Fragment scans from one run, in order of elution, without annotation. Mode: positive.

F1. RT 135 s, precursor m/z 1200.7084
1200.709 999
1195.547 6
1193.450 14
1182.691 7
1169.068 11
1168.688 9
1132.479 12
1078.626 5
850.841 21
804.634 23
800.333 13
69.892 14

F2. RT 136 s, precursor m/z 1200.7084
1200.708 999
1182.678 16
1134.045 5
1064.832 8
906.248 13
793.409 11
577.265 6

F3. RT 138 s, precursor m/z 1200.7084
1200.706 999
1184.689 59
1182.709 48
1171.660 23
1170.688 64
1169.687 106
1168.683 90
1151.674 23
1128.658 47
1123.823 91
1102.658 29
1100.657 68
1097.627 24
1069.345 21
1068.616 44
1026.599 21
1014.466 22
967.584 28
957.379 71
935.543 43
833.360 40
810.482 24
809.448 29
780.454 85
757.446 98
753.450 39
752.458 26
720.434 21
642.690 42
633.387 23
587.346 29
569.332 38
526.747 48
445.100 28
420.138 23
364.150 22

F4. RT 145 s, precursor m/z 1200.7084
1200.705 999
1188.821 41
1157.382 36
1156.897 19
1081.372 105
1035.481 15
964.925 49
910.878 34
789.341 35

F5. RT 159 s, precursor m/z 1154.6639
1154.668 505
1137.659 147
1126.662 56
1124.650 219
1123.627 60
1093.654 85
1084.638 63
1072.610 270
1071.610 265
1070.615 999
1070.279 66
1069.878 65
1069.621 938
1053.620 88
1053.486 111
1052.469 81
971.552 176
952.553 60
875.529 204
874.704 87
874.522 103
856.506 59
843.497 99
826.462 174
813.340 225
758.344 118
741.406 132
693.402 186
689.354 74
682.146 70
662.268 119
590.346 189
482.229 143
465.272 116
463.221 82
449.247 74

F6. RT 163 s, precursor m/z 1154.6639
1154.663 999
1147.631 32
1146.421 24
1090.897 20
1088.796 42
1021.594 23
1013.462 20
990.788 61
989.377 30
969.844 13
930.387 28
693.366 15

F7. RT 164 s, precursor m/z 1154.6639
1154.670 197
1083.654 125
1073.622 86
1071.662 98
1071.615 347
1070.611 836
1069.613 999
1051.618 94
1039.604 286
1038.583 164
1037.586 193
1025.598 159
1003.736 85
977.377 112
970.546 151
937.377 90
893.538 89
875.534 83
874.522 362
845.091 83
832.392 137
831.531 307
818.487 86
761.453 98
760.787 247
742.406 121
729.298 79
707.417 183
687.402 113
675.397 117
515.231 135
442.276 97
349.220 182
348.261 259
347.145 216
171.150 105

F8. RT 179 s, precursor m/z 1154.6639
1154.665 999
1137.101 40
1131.378 45
1124.000 92
1090.357 13
1089.484 18
1087.752 30
1086.814 15
1068.652 13
1021.948 61
989.257 60
962.445 23
801.907 21

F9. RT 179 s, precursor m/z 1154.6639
1154.658 754
1122.618 227
1071.757 260
1071.620 488
1071.164 202
1070.615 991
1069.614 999
1051.635 197
1038.583 380
1037.585 417
1026.610 144
1023.610 158
997.550 121
973.279 139
951.448 145
875.519 392
874.505 203
836.843 436
830.528 261
773.363 219
761.061 137
729.405 175
725.375 282
719.422 587
677.879 108
646.400 163
642.250 242
634.190 115
628.361 238
615.342 138
556.268 173
544.326 119
405.207 245
306.022 140
305.977 132
218.099 335

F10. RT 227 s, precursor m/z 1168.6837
1168.684 999
1083.635 17

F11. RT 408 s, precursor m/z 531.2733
336.360 40
133.064 119
120.088 210
119.086 999
91.053 44
57.070 48

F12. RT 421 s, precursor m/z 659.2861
659.285 999
628.707 11
508.037 16
497.224 29
479.244 25
461.203 22
391.159 43
361.304 63
361.199 16
339.170 15
317.177 16
304.217 45
279.287 29
219.099 11
195.052 23
184.075 25
182.154 33
163.109 36
155.040 71
147.075 10
133.083 35
125.058 26
100.112 47
89.059 22

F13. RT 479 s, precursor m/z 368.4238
368.425 999
352.123 38
350.126 57
335.197 111
257.187 114
253.057 55
217.190 45
202.088 60
198.075 62
187.079 92
172.122 29
111.117 61
81.034 74

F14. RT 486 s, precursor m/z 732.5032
732.499 999
651.450 65
647.491 38
593.566 70
572.401 157
528.297 69
501.766 119
486.344 113
454.259 54
420.251 94
406.202 156
394.108 10
371.220 39
265.161 111
255.212 47
184.072 178
86.106 87

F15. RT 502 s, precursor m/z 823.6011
823.603 999
806.213 20
760.678 17
745.457 19
702.260 19
692.340 8
620.514 34
600.537 20
556.251 62
518.304 16
482.251 9
467.380 12
444.200 86
427.037 17
395.231 23
198.118 49
189.085 23
151.110 28

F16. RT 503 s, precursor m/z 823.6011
823.600 999
815.884 48
785.486 34
785.433 66
762.361 61
758.588 28
736.500 39
735.854 27
735.343 47
724.488 21
698.465 50
642.526 22
621.521 30
620.517 75
597.518 26
591.578 21
572.498 44
559.274 28
539.271 83
343.342 24
296.191 41
283.132 53
251.120 21
247.156 35
242.202 22
226.067 43
225.160 142
187.150 45
184.074 130
182.154 141
163.146 125
149.094 64
145.133 53
131.115 68
89.059 48
55.055 93

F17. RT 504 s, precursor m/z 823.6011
823.597 999
807.832 25
789.487 98
774.339 32
771.379 51
759.461 50
749.477 57
739.956 86
724.665 27
663.595 21
459.282 82
416.214 38
265.161 30
184.071 143
159.081 54
117.090 33

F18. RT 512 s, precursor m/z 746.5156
746.517 999
731.519 18
712.535 20
664.173 10
654.158 8
629.395 17
618.397 15
607.498 30
563.537 7
478.276 17
475.339 19
455.222 6
419.163 23
374.166 21
334.284 14
317.209 27
96.017 43

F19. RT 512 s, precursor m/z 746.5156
746.516 999
729.530 39
707.406 6
686.400 10
643.415 29
566.368 10
490.359 18
479.275 7
478.271 77
386.265 6
364.237 14
276.231 17
201.165 8
196.117 52
191.179 58
185.041 39
184.071 77
173.019 21
113.020 30
112.051 58
104.104 11
96.017 30
95.009 74
71.083 36
59.049 33

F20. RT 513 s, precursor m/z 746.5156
746.517 999
732.526 6
731.539 55
731.059 8
728.536 14
718.441 20
715.571 17
713.541 10
688.414 24
685.136 22
624.279 9
586.493 17
533.411 15
519.353 15
434.184 6
388.149 12
373.232 28
196.073 16
142.128 16
101.060 33
89.105 13

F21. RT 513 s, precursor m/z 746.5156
746.517 999
742.615 9
732.361 35
659.511 38
624.487 62
445.260 50
421.163 22
414.175 27
408.257 34
407.827 34
335.265 70
334.268 54
329.171 26
311.159 16
277.241 39
245.105 17
203.048 32
196.112 56
193.101 18
132.071 29
117.090 11
113.021 38
111.118 37
107.086 43
84.020 31
66.032 61

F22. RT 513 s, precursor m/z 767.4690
767.469 999
750.419 11
749.545 87
749.483 83
732.441 25
695.526 53
612.400 60
570.511 154
533.298 42
525.343 37
519.299 36
488.360 15
435.243 69
348.215 95
286.138 74
251.128 89
150.097 143
103.037 45

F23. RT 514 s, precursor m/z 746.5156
746.515 999
733.975 12
729.538 11
656.782 6
609.109 18
586.522 16
529.358 21
511.505 21
392.092 9
385.176 27
157.099 14

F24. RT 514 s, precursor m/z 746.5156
746.518 999
730.582 22
703.365 27
702.490 41
692.513 8
632.389 15
628.450 58
595.193 30
584.466 35
531.367 13
478.276 56
429.240 18
411.336 30
335.271 31
334.271 42
291.705 11
277.143 9
277.107 105
263.132 71
263.055 23
261.109 15
226.007 28
223.130 62
207.115 43
184.076 47
156.037 17
136.964 24
130.066 58
125.094 86
99.041 51
89.059 12
82.038 131
72.080 13

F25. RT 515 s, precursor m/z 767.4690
767.469 999
738.523 104
736.472 60
701.452 153
656.292 90
589.402 75
532.240 28
371.141 91
250.141 79
133.083 55

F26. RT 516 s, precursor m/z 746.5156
746.516 999
731.172 74
713.493 37
683.562 7
607.315 21
586.509 35
566.512 57
441.201 54
426.966 30
404.165 13
357.244 7
341.304 58
264.095 44
159.114 75
149.052 51
117.092 21

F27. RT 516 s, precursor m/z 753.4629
753.463 999
685.181 18
631.350 21
613.561 5
487.327 19
470.329 17
461.383 62
431.308 28
395.369 20
360.215 6
359.260 34
307.225 11
263.094 44
215.141 17
197.047 123
195.173 22
134.089 90
59.059 59

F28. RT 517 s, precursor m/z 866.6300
866.632 999
861.915 45
849.423 44
835.370 87
820.601 71
813.888 43
813.402 125
809.552 76
755.522 138
739.342 49
731.407 42
576.328 34
510.178 99
495.167 200
437.327 86
184.073 34
166.177 15
138.054 211

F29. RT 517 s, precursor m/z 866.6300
848.624 435
745.411 76
736.378 123
733.546 281
716.503 273
637.328 368
622.422 109
612.408 218
587.275 157
542.357 89
528.316 295
495.289 312
487.248 51
476.226 124
392.086 131
376.240 255
359.694 42
359.129 177
341.131 667
336.148 442
329.170 234
251.121 334
213.068 376
205.138 367
182.070 835
180.068 142
161.095 323
120.079 409
109.026 999
70.065 365

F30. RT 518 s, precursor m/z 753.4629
753.463 999
685.299 8
683.521 13
621.445 27
613.551 27
606.523 27
555.284 8
450.327 66
431.973 30
430.139 9
351.282 9
348.113 30
263.095 128
215.162 18
197.046 50
185.051 30
184.072 13
137.005 59
118.997 179
95.083 21

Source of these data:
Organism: Tunicata
MS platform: 6545 Q-TOF LC/MS
Preparation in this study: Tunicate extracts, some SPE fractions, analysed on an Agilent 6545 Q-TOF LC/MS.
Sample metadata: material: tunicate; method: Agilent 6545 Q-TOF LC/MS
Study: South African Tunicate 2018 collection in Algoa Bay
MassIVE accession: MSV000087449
